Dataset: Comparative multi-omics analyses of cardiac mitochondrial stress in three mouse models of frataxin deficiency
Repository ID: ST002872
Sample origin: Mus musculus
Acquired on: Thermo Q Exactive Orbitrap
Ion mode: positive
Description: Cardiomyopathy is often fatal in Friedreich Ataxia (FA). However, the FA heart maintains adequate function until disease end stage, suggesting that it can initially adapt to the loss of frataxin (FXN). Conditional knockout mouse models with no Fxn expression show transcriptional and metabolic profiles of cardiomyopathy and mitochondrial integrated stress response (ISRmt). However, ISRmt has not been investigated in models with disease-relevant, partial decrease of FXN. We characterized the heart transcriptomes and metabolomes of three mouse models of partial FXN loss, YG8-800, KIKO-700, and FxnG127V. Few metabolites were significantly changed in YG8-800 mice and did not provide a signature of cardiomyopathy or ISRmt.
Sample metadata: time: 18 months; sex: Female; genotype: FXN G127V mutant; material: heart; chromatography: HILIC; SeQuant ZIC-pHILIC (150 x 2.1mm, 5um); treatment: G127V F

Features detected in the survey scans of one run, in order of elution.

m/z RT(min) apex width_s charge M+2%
130.043 11.52 7.8e4 9 - -
613.179 11.52 7.4e4 7 - -
348.079 11.52 7.1e4 5 - -
165.066 11.52 5.8e4 32 - -
657.120 11.52 4.2e4 9 - -
331.129 11.52 4.2e4 22 - -
213.094 11.52 3.6e4 22 - -
148.070 11.54 2.8e5 11 - -
148.079 11.54 2.8e5 32 - -
323.181 11.54 1.6e5 15 - -
466.125 11.54 1.2e5 12 - -
332.039 11.54 1.2e5 12 - -
332.095 11.54 1.0e5 9 - -
464.137 11.54 9.5e4 12 1 -
502.097 11.54 9.1e4 10 - -
230.051 11.54 7.6e4 13 - -
296.117 11.54 7.5e4 12 - -
274.103 11.54 7.4e4 11 - -
529.174 11.54 7.3e4 11 - -
180.045 11.54 7.3e4 35 - -
304.100 11.54 6.4e4 12 - -
147.055 11.54 5.6e4 382 - -
165.102 11.54 5.1e4 51 - -
206.049 11.54 5.1e4 6 - -
345.085 11.54 4.9e4 7 - -
164.067 11.54 4.7e4 26 - -
174.076 11.54 4.5e4 340 - -
133.075 11.54 4.4e4 84 - -
146.118 11.54 4.0e4 7 - -
186.016 11.54 3.6e4 9 - -
339.065 11.56 1.8e5 12 - -
317.095 11.56 1.3e5 13 - -
361.059 11.56 9.4e4 11 - -
168.032 11.56 9.2e4 10 - -
488.107 11.56 8.0e4 11 - -
149.024 11.56 7.1e4 29 - -
296.051 11.56 6.7e4 12 - -
100.039 11.56 5.9e4 361 - -
319.072 11.56 5.0e4 13 - -
151.050 11.56 4.0e4 360 - -
536.166 11.56 4.0e4 36 - -
194.118 11.58 2.1e5 443 - -
250.051 11.58 1.7e5 30 - -
261.156 11.58 1.2e5 16 - -
117.102 11.58 7.2e4 366 - -
136.112 11.58 6.5e4 81 - -
206.114 11.58 5.7e4 10 - -
214.099 11.58 5.4e4 20 - -
637.232 11.58 5.0e4 20 - -
153.102 11.58 4.8e4 361 - -
422.127 11.58 4.7e4 12 - -
436.143 11.58 4.6e4 7 - -
172.133 11.58 4.4e4 6 - -
169.134 11.58 3.9e4 11 - -
473.075 11.58 3.8e4 6 - -
192.066 11.58 3.6e4 10 - -
768.123 11.61 3.0e5 15 1 -
259.151 11.61 2.9e5 15 - -
144.066 11.61 2.3e5 21 - -
274.069 11.61 1.6e5 14 - -
285.120 11.61 1.5e5 15 - -
319.120 11.61 8.1e4 15 - -
790.105 11.61 7.4e4 15 - -
252.144 11.61 6.5e4 198 - -
420.332 11.61 6.2e4 45 - -
610.184 11.61 5.6e4 19 - -
119.061 11.61 5.5e4 30 - -
133.105 11.61 5.1e4 284 - -
199.108 11.61 4.9e4 290 - -
154.061 11.61 4.9e4 379 - -
98.060 11.61 4.4e4 358 - -
309.058 11.61 3.9e4 12 - -
124.024 11.61 3.7e4 55 - -
158.118 11.61 3.6e4 357 - -
141.102 11.61 3.5e4 361 - -
180.087 11.63 9.3e4 20 - -
466.099 11.63 8.6e4 6 - -
148.097 11.63 6.7e4 219 - -
114.070 11.63 6.3e4 24 - -
156.138 11.63 4.7e4 360 - -
235.081 11.63 3.8e4 29 - -
186.113 11.63 3.8e4 32 - -
234.108 11.63 3.7e4 10 - -
198.168 11.63 3.4e4 357 - -
144.048 11.63 3.0e4 25 - -
303.068 11.65 2.0e5 8 - -
347.229 11.65 1.6e5 16 - -
325.050 11.65 8.0e4 6 - -
341.027 11.65 7.2e4 6 - -
442.186 11.65 6.8e4 14 - -
836.178 11.65 3.7e4 7 - -
319.045 11.67 2.4e5 8 - -
254.069 11.67 8.4e4 14 - -
154.026 11.67 8.2e4 13 - -
452.083 11.67 6.9e4 8 - -
134.038 11.67 5.1e4 11 - -
169.986 11.67 3.2e4 23 - -
154.005 11.67 2.9e4 27 - -
421.112 11.69 4.8e4 6 - -
167.093 11.69 4.5e4 57 - -
